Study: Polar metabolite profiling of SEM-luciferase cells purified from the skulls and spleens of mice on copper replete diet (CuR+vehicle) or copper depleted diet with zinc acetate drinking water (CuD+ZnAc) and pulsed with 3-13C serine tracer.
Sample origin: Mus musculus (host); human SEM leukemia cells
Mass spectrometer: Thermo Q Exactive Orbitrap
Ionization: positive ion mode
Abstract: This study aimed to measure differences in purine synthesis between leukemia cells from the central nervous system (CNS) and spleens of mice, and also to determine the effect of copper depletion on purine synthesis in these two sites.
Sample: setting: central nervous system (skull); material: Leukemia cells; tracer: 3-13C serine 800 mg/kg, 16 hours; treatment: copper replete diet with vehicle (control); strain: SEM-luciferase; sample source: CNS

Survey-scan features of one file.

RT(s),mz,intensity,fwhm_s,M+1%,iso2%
667,192.049,4.1e5,13,-,-
667,382.011,3.7e5,16,-,-
667,823.397,3.5e5,27,-,-
667,619.914,3.2e5,9,-,-
667,708.481,2.4e5,47,49,-
667,426.986,1.9e5,15,-,-
667,484.100,1.5e5,5,-,-
667,419.059,1.3e5,21,-,-
667,457.294,1.2e5,40,-,-
668,269.099,6.6e5,168,-,-
668,306.082,2.7e5,9,-,-
668,290.088,1.4e5,14,-,-
670,266.035,1.4e5,14,-,-
670,620.163,1.4e5,9,-,-
670,156.080,1.2e5,27,-,-
671,249.066,4.5e5,12,-,-
671,620.039,1.9e5,10,-,-
671,708.621,1.8e5,20,-,-
671,620.290,1.1e5,15,-,-
672,905.887,1.4e5,13,-,-
672,292.104,1.3e5,9,-,-
672,766.437,1.3e5,17,-,-
673,712.119,2.1e5,38,-,-
674,645.097,3.8e5,14,34,-
674,344.092,2.6e5,14,-,-
674,270.103,1.3e5,154,-,-
675,291.073,3.0e5,14,-,-
675,313.052,1.5e5,10,-,-
677,949.183,1.2e5,16,-,-
678,467.968,7.7e5,14,-,-
678,184.064,2.2e5,29,-,-
678,887.306,1.5e5,15,-,-
678,340.012,1.2e5,27,-,-
679,768.048,3.9e5,13,-,-
679,906.071,1.7e5,9,-,-
680,431.359,3.2e5,111,28,-
680,870.279,3.0e5,20,-,-
680,82.899,1.3e5,10,-,-
680,134.966,1.3e5,13,-,-
680,199.143,1.2e5,19,-,-
681,710.617,8.1e5,10,-,-
681,221.146,6.6e5,14,-,-
681,710.760,4.7e5,28,24,-
681,117.113,3.1e5,15,-,-
681,703.470,1.6e5,9,-,-
681,123.080,1.3e5,7,-,-
681,752.482,1.3e5,22,-,-
681,210.074,1.2e5,9,-,-
681,126.127,1.2e5,40,-,-
682,203.138,2.6e5,13,-,-
682,829.060,2.4e5,58,-,-
682,766.669,2.4e5,35,-,-
682,207.107,2.2e5,14,-,-
682,203.157,1.7e5,14,-,-
682,70.065,1.5e5,49,-,-
682,618.666,1.5e5,6,-,-
682,396.177,1.4e5,27,-,-
682,708.191,1.3e5,15,-,-
682,200.183,1.3e5,57,-,-
682,210.110,1.2e5,7,-,-
683,621.285,1.6e6,34,-,-
683,827.724,6.1e5,21,-,-
683,130.086,1.5e5,64,-,-
683,871.282,1.3e5,21,-,-
683,289.239,1.2e5,39,-,-
683,533.354,1.1e5,31,-,-
685,710.474,1.2e6,27,-,-
685,176.147,4.8e5,17,-,-
685,710.903,3.2e5,28,-,-
685,766.977,2.4e5,24,-,-
685,156.990,1.4e5,9,-,-
685,830.308,1.2e5,7,145,-
685,151.096,1.2e5,53,-,-
685,829.227,1.1e5,10,-,-
686,993.483,8.3e5,29,-,-
686,204.145,5.4e5,16,-,-
686,320.095,4.0e5,13,-,-
686,994.084,3.7e5,25,-,-
686,119.085,2.1e5,81,-,-
686,612.037,1.7e5,12,-,-
686,160.180,1.4e5,51,-,-
686,358.081,1.2e5,18,-,-
687,158.128,3.0e5,16,-,-
687,189.178,1.2e5,30,-,-
688,96.044,1.2e5,7,-,-
689,993.684,8.3e5,23,-,-
690,277.093,7.6e5,13,-,-
690,993.282,7.0e5,25,34,-
690,993.884,6.2e5,24,-,-
690,766.899,3.1e5,35,-,-
690,308.079,2.7e5,24,-,-
690,993.081,2.7e5,13,-,-
690,259.085,2.5e5,12,-,-
690,473.235,1.2e5,20,-,-
692,428.059,1.2e6,16,16,-
692,322.063,1.1e6,12,13,-
692,307.071,1.1e6,10,31,-
692,616.128,8.4e5,12,20,-
692,635.107,5.7e5,12,33,-
692,410.051,5.6e5,15,-,-
